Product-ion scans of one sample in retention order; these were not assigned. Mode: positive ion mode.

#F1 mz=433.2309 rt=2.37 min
111.141 : 30
132.080 : 24
139.049 : 24
141.112 : 29
169.035 : 27
185.043 : 21
189.055 : 21
214.213 : 22
223.200 : 24
223.870 : 22
231.169 : 52
232.180 : 48
256.130 : 38
262.179 : 22
275.134 : 25
284.125 : 100
285.126 : 36
302.137 : 73
302.176 : 25
303.048 : 31
303.137 : 22
318.216 : 23
331.016 : 25
337.181 : 21
393.224 : 21
414.871 : 22
415.233 : 33
433.226 : 85

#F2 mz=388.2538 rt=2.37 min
148.090 : 30
185.103 : 53
195.037 : 37
197.132 : 59
216.063 : 68
219.110 : 64
223.099 : 37
225.143 : 43
229.994 : 63
248.048 : 36
253.091 : 42
254.156 : 65
255.265 : 43
258.797 : 25
279.156 : 49
287.028 : 49
298.021 : 42
307.275 : 31
326.017 : 47
328.897 : 58
347.061 : 41
369.176 : 35
371.025 : 48
371.229 : 100
371.278 : 70
372.241 : 96
386.061 : 44
386.673 : 62

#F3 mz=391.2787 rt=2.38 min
113.132 : 55
123.048 : 69
136.996 : 51
141.060 : 51
149.021 : 63
150.971 : 46
167.067 : 40
187.082 : 40
192.074 : 72
196.100 : 45
196.147 : 53
219.022 : 55
222.078 : 50
233.156 : 44
271.099 : 67
273.081 : 53
321.209 : 56
340.776 : 55
345.143 : 47
350.014 : 65
357.038 : 38
371.231 : 81
372.213 : 82
374.179 : 44
388.248 : 40
389.189 : 46
389.250 : 100
391.274 : 85

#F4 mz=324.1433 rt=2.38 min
127.076 : 77
157.099 : 65
160.126 : 49
169.123 : 54
175.083 : 53
175.967 : 68
189.137 : 54
209.082 : 47
226.117 : 68
229.020 : 69
242.916 : 45
263.072 : 40
263.237 : 50
267.278 : 64
269.126 : 46
277.095 : 71
283.023 : 65
285.274 : 51
285.314 : 71
286.280 : 47
292.063 : 50
305.133 : 62
306.104 : 65
314.111 : 46
314.189 : 65
322.131 : 53
322.183 : 51
324.147 : 100

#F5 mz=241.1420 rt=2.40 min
105.075 : 15
107.028 : 28
109.098 : 25
123.079 : 7
150.991 : 25
151.877 : 21
179.093 : 30
179.823 : 10
181.085 : 28
183.105 : 16
197.135 : 27
198.969 : 24
205.090 : 15
211.015 : 24
222.081 : 20
225.041 : 21
227.046 : 24
238.132 : 19
239.094 : 21
239.127 : 48
241.141 : 100

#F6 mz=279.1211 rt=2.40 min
76.893 : 18
86.071 : 11
117.069 : 19
123.081 : 14
130.998 : 25
131.021 : 7
169.144 : 17
182.948 : 4
189.074 : 23
195.037 : 20
201.041 : 16
201.151 : 11
219.140 : 18
221.079 : 20
233.068 : 17
237.037 : 17
243.122 : 19
245.098 : 15
245.235 : 18
263.049 : 19
265.074 : 20
268.268 : 11
274.082 : 7
277.072 : 17
279.120 : 100

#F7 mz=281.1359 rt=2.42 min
93.080 : 19
110.866 : 4
130.904 : 14
148.118 : 9
151.071 : 43
158.150 : 14
164.972 : 47
195.949 : 29
209.791 : 37
218.163 : 47
220.095 : 31
221.029 : 42
234.105 : 27
237.080 : 34
243.183 : 37
263.117 : 32
279.118 : 100
279.186 : 25
281.135 : 30

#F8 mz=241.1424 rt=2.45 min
75.955 : 46
95.070 : 28
125.965 : 33
130.063 : 32
132.107 : 14
168.940 : 5
170.974 : 28
177.016 : 37
196.075 : 32
197.131 : 61
198.975 : 20
223.182 : 11
223.908 : 30
224.096 : 38
225.107 : 36
231.012 : 23
239.125 : 43
241.143 : 100

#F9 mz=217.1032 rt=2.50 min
83.102 : 42
107.083 : 41
135.855 : 31
140.980 : 53
152.926 : 18
174.994 : 49
175.123 : 49
178.011 : 55
201.106 : 50
205.042 : 17
215.137 : 32
217.104 : 100

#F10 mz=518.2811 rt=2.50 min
133.033 : 27
203.140 : 25
213.093 : 18
216.110 : 15
227.106 : 25
242.119 : 25
282.160 : 25
285.987 : 21
295.098 : 19
295.129 : 18
298.031 : 26
302.023 : 30
313.107 : 21
315.082 : 21
321.112 : 26
323.062 : 27
334.159 : 18
339.209 : 25
345.209 : 21
352.173 : 18
435.249 : 31
440.233 : 31
445.228 : 22
461.161 : 22
477.252 : 16
513.581 : 41
516.250 : 22
518.284 : 100

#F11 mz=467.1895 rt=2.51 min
95.049 : 6
106.027 : 8
109.063 : 6
130.052 : 7
131.005 : 6
155.077 : 7
173.130 : 4
181.056 : 7
181.085 : 8
184.075 : 8
223.075 : 6
258.038 : 5
263.091 : 6
279.123 : 7
283.142 : 11
289.139 : 5
299.083 : 7
321.048 : 4
344.086 : 10
360.044 : 7
400.953 : 5
413.810 : 5
433.126 : 6
437.111 : 6
437.177 : 4
448.214 : 7
451.105 : 4
467.188 : 100

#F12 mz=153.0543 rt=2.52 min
111.019 : 61
121.054 : 59
125.065 : 71
137.099 : 57
147.183 : 7
151.074 : 64
153.058 : 100

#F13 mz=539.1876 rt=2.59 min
151.039 : 36
181.048 : 81
189.085 : 25
221.082 : 28
231.094 : 36
233.110 : 27
254.029 : 30
267.151 : 31
278.070 : 28
281.144 : 28
284.159 : 32
297.118 : 32
337.042 : 36
342.917 : 28
343.112 : 28
368.087 : 34
375.149 : 26
399.082 : 32
415.143 : 35
429.286 : 26
445.711 : 47
469.101 : 32
480.479 : 34
483.166 : 34
507.982 : 32
510.496 : 38
514.840 : 27
539.192 : 100

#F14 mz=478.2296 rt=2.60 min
93.070 : 50
133.048 : 100
135.104 : 49
150.082 : 57
181.061 : 53
194.071 : 52
200.959 : 42
205.056 : 48
206.089 : 41
214.064 : 41
233.083 : 50
245.126 : 51
252.076 : 47
259.085 : 49
261.097 : 42
263.124 : 62
265.865 : 42
275.121 : 49
297.111 : 57
300.144 : 41
313.681 : 49
315.140 : 59
338.194 : 42
339.128 : 63
340.860 : 47
387.107 : 47
415.256 : 42
461.208 : 57

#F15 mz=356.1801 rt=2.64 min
109.065 : 39
147.026 : 33
155.119 : 39
177.114 : 23
181.048 : 28
196.047 : 41
205.107 : 33
211.104 : 32
235.990 : 19
239.048 : 30
263.033 : 16
285.042 : 24
295.115 : 19
308.665 : 30
323.130 : 24
325.094 : 22
327.113 : 16
341.216 : 22
342.243 : 32
354.163 : 24
354.193 : 29
356.179 : 100

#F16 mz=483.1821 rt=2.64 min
114.144 : 39
137.043 : 36
137.062 : 40
158.829 : 45
171.086 : 40
193.063 : 35
193.990 : 45
199.076 : 41
206.055 : 45
209.094 : 41
210.070 : 33
228.082 : 46
237.098 : 35
239.076 : 35
252.079 : 38
293.203 : 40
297.101 : 35
315.124 : 35
327.099 : 55
328.125 : 36
369.172 : 35
414.223 : 39
422.215 : 36
451.170 : 71
480.126 : 41
480.252 : 41
481.257 : 37
483.178 : 100

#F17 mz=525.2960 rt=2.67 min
82.907 : 93
181.056 : 72
191.102 : 78
193.088 : 83
197.163 : 69
211.099 : 69
220.104 : 74
225.083 : 71
227.115 : 81
240.136 : 69
251.148 : 74
267.148 : 67
271.115 : 78
277.105 : 64
279.123 : 69
283.148 : 79
313.079 : 67
317.134 : 78
332.154 : 81
379.153 : 71
465.226 : 86
491.694 : 71
496.467 : 67
499.286 : 85
505.236 : 100
509.256 : 81
523.596 : 76
525.299 : 97

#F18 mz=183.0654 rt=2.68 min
95.054 : 44
98.978 : 33
117.013 : 35
118.040 : 25
121.030 : 29
122.037 : 28
123.040 : 49
123.085 : 26
124.057 : 33
127.042 : 39
129.067 : 35
141.955 : 23
143.978 : 17
147.002 : 24
149.909 : 10
153.057 : 26
155.040 : 28
155.068 : 100
156.035 : 15
163.114 : 35
165.010 : 18
167.103 : 25
181.044 : 28
183.069 : 80

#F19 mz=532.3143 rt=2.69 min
129.101 : 100
134.065 : 48
148.037 : 51
167.070 : 52
185.165 : 68
186.128 : 70
191.104 : 43
233.813 : 62
263.073 : 57
271.100 : 78
282.113 : 54
283.130 : 68
309.120 : 48
327.131 : 48
336.984 : 44
360.071 : 57
390.199 : 46
395.010 : 57
422.248 : 79
439.073 : 54
441.026 : 57
511.072 : 63
513.009 : 48
514.308 : 82
516.811 : 44
528.782 : 63
530.277 : 45
530.312 : 55

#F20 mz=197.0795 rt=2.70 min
129.141 : 24
144.949 : 26
170.979 : 25
178.085 : 22
180.949 : 18
181.082 : 13
197.077 : 100

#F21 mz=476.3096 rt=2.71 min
98.975 : 15
114.093 : 16
133.086 : 31
135.084 : 15
177.109 : 17
181.050 : 13
192.113 : 17
215.122 : 15
221.136 : 16
228.172 : 14
266.151 : 17
299.194 : 19
301.225 : 16
305.116 : 19
307.097 : 14
309.197 : 13
313.209 : 17
314.037 : 18
329.013 : 21
339.154 : 23
371.228 : 21
379.161 : 19
385.074 : 14
442.155 : 18
459.277 : 100
460.285 : 15
474.179 : 17
476.303 : 42

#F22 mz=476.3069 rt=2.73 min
130.045 : 18
177.112 : 14
178.114 : 14
184.949 : 13
212.092 : 13
221.135 : 22
251.123 : 13
271.092 : 15
278.023 : 16
279.129 : 17
297.149 : 22
300.814 : 14
306.156 : 17
307.076 : 12
309.197 : 13
336.009 : 13
339.173 : 20
343.194 : 14
353.220 : 22
369.229 : 13
389.175 : 16
398.244 : 17
416.263 : 15
417.116 : 15
430.896 : 16
459.283 : 100
459.355 : 13
461.285 : 13

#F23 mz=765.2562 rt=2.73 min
188.139 : 17
251.202 : 19
253.076 : 18
254.118 : 23
265.110 : 25
266.034 : 22
280.074 : 29
295.180 : 20
309.120 : 22
327.081 : 19
329.143 : 21
343.006 : 19
371.228 : 28
377.965 : 25
420.182 : 19
424.132 : 17
443.747 : 30
499.175 : 18
505.724 : 22
521.204 : 18
531.151 : 17
572.307 : 27
605.232 : 21
640.350 : 23
682.253 : 21
687.330 : 20
689.194 : 22
765.257 : 100

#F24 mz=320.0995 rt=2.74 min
101.896 : 43
158.885 : 48
163.040 : 40
181.050 : 51
181.096 : 60
188.139 : 47
208.950 : 55
209.108 : 51
209.157 : 41
210.076 : 43
217.079 : 43
247.134 : 45
249.109 : 39
253.988 : 46
260.175 : 48
261.075 : 46
268.070 : 49
269.009 : 100
273.058 : 61
283.120 : 58
288.973 : 40
298.038 : 39
299.135 : 61
301.166 : 52
302.099 : 48
303.179 : 45
313.009 : 46
318.184 : 86

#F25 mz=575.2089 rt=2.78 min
111.080 : 33
167.072 : 29
181.050 : 31
199.063 : 31
221.116 : 33
232.922 : 28
249.049 : 29
277.042 : 33
339.986 : 29
341.165 : 34
409.952 : 39
410.827 : 31
417.152 : 29
437.065 : 29
467.869 : 38
473.088 : 40
487.190 : 29
507.685 : 37
526.391 : 29
526.501 : 32
531.137 : 39
532.151 : 28
532.316 : 33
532.555 : 47
539.050 : 44
556.314 : 31
568.979 : 33
575.210 : 100

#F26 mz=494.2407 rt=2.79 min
110.040 : 42
129.101 : 56
145.059 : 47
169.055 : 44
185.076 : 63
207.102 : 42
225.077 : 41
254.090 : 43
264.128 : 44
273.068 : 45
277.125 : 42
297.142 : 40
297.224 : 42
312.101 : 40
313.094 : 54
313.151 : 39
316.159 : 100
331.155 : 39
331.180 : 49
336.188 : 39
362.196 : 42
427.277 : 42
443.047 : 43
473.183 : 41
476.179 : 51
484.816 : 39
491.941 : 48
492.254 : 48

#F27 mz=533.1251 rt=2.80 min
81.990 : 69
111.082 : 63
113.073 : 66
116.957 : 58
166.836 : 85
181.056 : 48
191.088 : 60
265.145 : 47
271.023 : 61
320.920 : 66
321.919 : 58
349.077 : 52
351.181 : 52
360.101 : 53
363.087 : 53
396.316 : 84
399.090 : 44
412.746 : 82
415.268 : 60
438.160 : 55
439.035 : 56
453.149 : 58
456.328 : 58
460.081 : 65
462.260 : 52
482.930 : 94
516.675 : 100
525.265 : 52

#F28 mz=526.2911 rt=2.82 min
90.883 : 44
135.088 : 46
137.063 : 42
138.042 : 52
139.070 : 50
148.078 : 44
151.040 : 44
152.973 : 44
158.075 : 44
159.088 : 52
180.890 : 49
181.051 : 100
192.080 : 65
207.113 : 37
219.105 : 39
240.111 : 46
240.861 : 39
257.151 : 43
267.152 : 37
283.147 : 47
301.114 : 38
313.090 : 37
390.077 : 40
447.158 : 37
508.274 : 44
518.523 : 37
521.263 : 47
526.290 : 57

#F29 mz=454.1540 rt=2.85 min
131.961 : 29
147.084 : 49
155.067 : 35
164.081 : 33
173.067 : 31
181.050 : 100
209.078 : 27
220.172 : 26
227.094 : 70
241.055 : 27
256.207 : 35
267.158 : 27
272.943 : 34
293.115 : 31
301.028 : 30
303.152 : 27
309.158 : 27
367.205 : 35
368.232 : 27
403.215 : 29
411.062 : 34
412.107 : 29
418.719 : 46
423.255 : 37
439.181 : 32
451.204 : 33
451.689 : 28
452.514 : 30

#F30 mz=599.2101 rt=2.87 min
122.039 : 33
122.083 : 32
137.066 : 43
166.058 : 30
167.070 : 29
181.056 : 35
206.055 : 40
207.047 : 29
233.083 : 34
267.103 : 31
285.126 : 29
298.936 : 32
319.143 : 27
325.097 : 37
329.201 : 27
396.241 : 35
398.057 : 32
435.177 : 29
495.895 : 43
515.188 : 34
526.501 : 34
537.001 : 29
544.391 : 42
553.665 : 32
560.189 : 30
561.801 : 29
596.072 : 32
599.213 : 100

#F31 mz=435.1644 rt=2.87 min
105.070 : 19
139.054 : 23
144.061 : 19
146.067 : 28
153.020 : 19
167.072 : 28
175.078 : 25
177.048 : 27
185.065 : 30
213.061 : 21
233.074 : 41
235.093 : 44
236.097 : 21
251.104 : 20
260.149 : 20
263.095 : 35
264.104 : 22
268.063 : 25
323.127 : 27
336.922 : 24
358.133 : 21
375.099 : 19
399.138 : 51
414.089 : 23
417.155 : 100
418.143 : 19
418.186 : 20
423.660 : 23

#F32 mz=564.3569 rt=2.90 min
133.084 : 32
152.988 : 35
167.075 : 34
181.050 : 32
221.136 : 35
239.150 : 35
248.139 : 35
265.177 : 39
283.157 : 42
285.176 : 33
321.148 : 36
323.216 : 39
339.135 : 36
353.227 : 31
360.936 : 100
371.201 : 40
426.981 : 34
459.280 : 31
465.178 : 35
482.191 : 31
505.129 : 36
507.659 : 38
536.996 : 31
547.335 : 68
549.333 : 36
558.250 : 32
562.249 : 34
564.360 : 56

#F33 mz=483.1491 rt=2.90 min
110.036 : 8
118.090 : 11
134.144 : 9
137.064 : 8
140.048 : 8
153.047 : 9
156.112 : 12
163.048 : 14
175.073 : 10
176.085 : 8
181.051 : 100
182.054 : 9
199.062 : 34
207.067 : 18
231.064 : 21
232.066 : 13
249.073 : 10
249.121 : 15
263.027 : 9
271.079 : 9
283.082 : 11
283.143 : 9
325.091 : 12
342.096 : 9
343.098 : 13
442.252 : 10
468.235 : 10
481.242 : 15

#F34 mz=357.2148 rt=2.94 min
84.109 : 23
143.089 : 19
157.084 : 14
173.138 : 17
204.216 : 17
207.110 : 18
216.127 : 21
217.123 : 13
219.084 : 18
223.093 : 17
225.176 : 17
228.127 : 14
233.125 : 14
245.151 : 14
250.157 : 54
280.114 : 25
281.011 : 19
287.149 : 16
299.259 : 14
311.075 : 21
311.107 : 19
327.319 : 16
337.134 : 20
339.227 : 29
354.189 : 15
355.124 : 17
355.166 : 17
357.215 : 100

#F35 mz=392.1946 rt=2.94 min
123.043 : 16
132.116 : 14
137.058 : 19
163.903 : 19
188.060 : 13
212.045 : 17
219.066 : 15
222.122 : 22
228.202 : 13
242.134 : 14
242.160 : 20
250.820 : 20
251.069 : 18
256.092 : 17
260.152 : 68
261.154 : 16
262.817 : 14
277.125 : 19
289.972 : 17
293.098 : 16
297.122 : 15
319.143 : 13
332.096 : 15
357.177 : 14
361.156 : 15
365.012 : 14
389.940 : 15
392.194 : 100

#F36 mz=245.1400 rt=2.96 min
107.081 : 68
121.097 : 96
135.125 : 81
153.811 : 91
158.987 : 68
160.920 : 92
170.982 : 64
171.102 : 74
171.125 : 30
172.097 : 70
187.109 : 75
191.102 : 70
192.044 : 30
199.172 : 72
201.973 : 62
207.162 : 100
209.060 : 62
229.084 : 74

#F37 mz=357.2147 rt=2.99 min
99.044 : 18
115.067 : 20
123.121 : 19
143.093 : 18
184.129 : 20
197.121 : 19
201.159 : 20
202.107 : 21
216.123 : 41
217.125 : 23
224.123 : 18
245.114 : 25
250.154 : 95
251.154 : 23
263.163 : 21
285.025 : 17
291.091 : 21
295.248 : 23
298.912 : 19
305.175 : 18
312.108 : 41
327.110 : 23
331.190 : 19
336.079 : 18
349.181 : 19
355.192 : 26
355.693 : 17
357.213 : 100

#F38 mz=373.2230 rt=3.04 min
75.900 : 26
107.085 : 19
109.067 : 25
120.088 : 20
121.071 : 29
131.084 : 22
133.106 : 52
137.064 : 19
137.099 : 20
141.115 : 29
147.087 : 20
149.140 : 37
166.086 : 20
191.144 : 100
192.140 : 20
194.159 : 26
201.021 : 20
209.059 : 22
209.154 : 52
211.058 : 25
221.032 : 26
229.120 : 23
263.156 : 21
317.113 : 20
328.201 : 22
344.182 : 26
348.215 : 20
371.079 : 21

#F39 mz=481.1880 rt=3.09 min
94.044 : 40
133.102 : 34
137.031 : 32
137.060 : 100
154.844 : 42
182.080 : 32
217.200 : 34
227.070 : 29
237.091 : 28
270.071 : 29
279.958 : 31
280.114 : 31
285.107 : 52
286.128 : 31
297.115 : 68
298.106 : 30
308.155 : 36
317.124 : 35
325.119 : 29
327.114 : 43
414.150 : 31
420.129 : 29
421.160 : 40
425.243 : 31
432.178 : 36
451.171 : 29
453.179 : 31
454.196 : 29

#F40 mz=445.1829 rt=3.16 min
99.048 : 35
103.051 : 33
124.041 : 27
138.070 : 38
163.081 : 38
167.052 : 26
183.040 : 28
187.060 : 33
189.044 : 24
211.023 : 28
212.071 : 22
219.095 : 24
225.086 : 40
238.025 : 25
243.130 : 25
255.071 : 31
255.125 : 35
258.115 : 36
287.257 : 25
295.173 : 33
313.075 : 23
342.125 : 33
394.085 : 27
422.158 : 32
430.157 : 33
443.248 : 40
443.336 : 31
445.183 : 100

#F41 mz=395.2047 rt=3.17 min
123.041 : 14
147.045 : 9
150.988 : 19
167.072 : 15
177.088 : 10
179.061 : 11
183.062 : 10
183.099 : 11
191.105 : 13
195.078 : 9
208.028 : 12
235.993 : 11
254.163 : 13
263.140 : 11
267.168 : 9
282.073 : 14
299.073 : 12
299.156 : 9
334.137 : 10
352.076 : 11
354.039 : 11
376.106 : 14
380.204 : 10
391.734 : 12
392.715 : 16
393.184 : 12
393.216 : 14
395.204 : 100

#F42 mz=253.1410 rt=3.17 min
85.872 : 11
95.097 : 14
100.940 : 13
111.082 : 17
115.033 : 15
130.082 : 16
133.090 : 18
137.099 : 15
145.064 : 14
170.126 : 16
171.101 : 13
173.132 : 13
177.069 : 18
180.066 : 22
184.097 : 17
189.088 : 17
198.134 : 21
203.021 : 13
205.036 : 12
207.096 : 14
215.064 : 20
223.078 : 19
234.041 : 17
236.140 : 15
245.173 : 21
251.035 : 15
251.124 : 30
253.142 : 100

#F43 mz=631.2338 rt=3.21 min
117.065 : 46
123.046 : 37
137.059 : 42
195.963 : 36
207.064 : 40
213.107 : 30
237.086 : 42
239.070 : 33
268.079 : 33
270.280 : 36
283.972 : 37
354.204 : 40
398.244 : 34
430.124 : 33
430.165 : 39
451.697 : 36
459.087 : 31
462.110 : 40
479.093 : 32
566.139 : 32
582.185 : 36
590.324 : 40
608.276 : 37
611.219 : 33
628.329 : 44
629.347 : 33
629.509 : 44
631.238 : 100

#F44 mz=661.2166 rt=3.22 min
137.059 : 48
138.081 : 37
147.043 : 44
155.087 : 45
181.052 : 100
191.071 : 38
215.076 : 38
224.096 : 38
239.091 : 38
251.063 : 38
299.080 : 45
305.958 : 38
313.086 : 37
319.023 : 43
319.116 : 48
322.101 : 46
326.114 : 46
331.088 : 41
336.188 : 39
343.100 : 90
349.166 : 46
377.164 : 44
431.181 : 40
486.163 : 45
500.590 : 39
572.207 : 52
618.097 : 49
658.036 : 39

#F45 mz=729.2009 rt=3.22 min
177.014 : 68
204.979 : 34
249.106 : 34
265.139 : 34
277.092 : 55
281.141 : 34
301.087 : 53
325.065 : 32
346.160 : 36
365.088 : 32
371.136 : 43
409.256 : 44
413.143 : 34
429.138 : 34
470.201 : 33
481.575 : 37
514.800 : 37
519.103 : 32
534.081 : 50
581.556 : 52
585.638 : 32
613.041 : 33
615.097 : 37
620.291 : 42
635.124 : 34
648.955 : 35
686.199 : 34
729.199 : 100

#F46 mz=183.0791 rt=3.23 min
97.971 : 46
98.981 : 36
99.099 : 13
112.955 : 8
124.929 : 33
141.957 : 100
141.986 : 47
145.102 : 40
149.009 : 62
155.050 : 30
155.072 : 51
159.968 : 47
165.133 : 58
167.976 : 52
170.056 : 51
181.052 : 49
181.080 : 42

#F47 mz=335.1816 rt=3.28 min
136.057 : 15
137.057 : 13
153.057 : 21
169.056 : 13
177.045 : 15
178.125 : 15
181.048 : 16
183.067 : 17
207.001 : 26
207.159 : 16
223.043 : 16
241.003 : 15
244.983 : 17
260.978 : 21
263.731 : 14
267.119 : 21
273.071 : 12
274.039 : 18
275.130 : 13
277.174 : 14
281.078 : 22
291.162 : 13
294.681 : 22
299.194 : 15
327.880 : 21
333.137 : 20
333.177 : 32
335.178 : 100

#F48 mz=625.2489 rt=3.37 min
133.081 : 46
165.092 : 35
167.067 : 41
181.055 : 100
185.076 : 34
239.101 : 41
247.134 : 34
255.163 : 35
262.027 : 36
265.148 : 43
287.146 : 43
308.106 : 39
313.099 : 51
321.112 : 41
341.070 : 34
343.146 : 39
344.105 : 34
353.194 : 45
385.258 : 34
389.115 : 38
391.178 : 39
401.140 : 46
448.164 : 41
500.287 : 49
522.186 : 37
546.120 : 39
610.526 : 47
623.243 : 78

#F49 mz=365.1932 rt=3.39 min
107.087 : 52
167.062 : 48
178.989 : 44
207.102 : 33
209.119 : 42
223.138 : 46
245.151 : 66
251.122 : 65
252.158 : 36
272.250 : 29
273.180 : 34
293.132 : 9
305.196 : 52
305.314 : 26
306.020 : 36
308.085 : 40
309.169 : 27
311.215 : 32
323.735 : 32
331.186 : 49
345.139 : 44
346.738 : 60
347.205 : 35
363.035 : 48
363.148 : 53
363.176 : 71
363.239 : 39
365.196 : 100

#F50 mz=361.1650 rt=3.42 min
125.103 : 29
137.057 : 27
160.138 : 68
161.135 : 25
167.070 : 36
178.050 : 31
201.125 : 25
204.086 : 27
213.162 : 30
226.067 : 29
243.105 : 33
249.084 : 28
249.115 : 32
249.165 : 26
286.119 : 27
305.161 : 29
308.195 : 29
315.107 : 27
315.135 : 27
317.134 : 29
319.055 : 37
330.730 : 31
331.164 : 25
338.000 : 27
339.696 : 37
358.264 : 40
359.275 : 32
361.169 : 100

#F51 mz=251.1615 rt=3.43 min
121.953 : 26
123.083 : 26
133.072 : 43
142.031 : 46
149.099 : 37
157.985 : 42
165.093 : 34
191.102 : 33
193.121 : 30
194.078 : 38
195.075 : 29
208.074 : 39
210.085 : 11
235.144 : 34
249.110 : 32
249.146 : 44
251.161 : 100

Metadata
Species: Homo sapiens
Acquired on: maXis
Study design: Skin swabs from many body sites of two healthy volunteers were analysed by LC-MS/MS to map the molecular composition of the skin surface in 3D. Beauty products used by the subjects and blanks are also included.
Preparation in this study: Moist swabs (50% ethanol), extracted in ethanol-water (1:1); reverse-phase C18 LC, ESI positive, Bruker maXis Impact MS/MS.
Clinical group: healthy
Extract: ethanol-water (1:1)
Method: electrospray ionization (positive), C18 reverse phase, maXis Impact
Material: skin swab
Data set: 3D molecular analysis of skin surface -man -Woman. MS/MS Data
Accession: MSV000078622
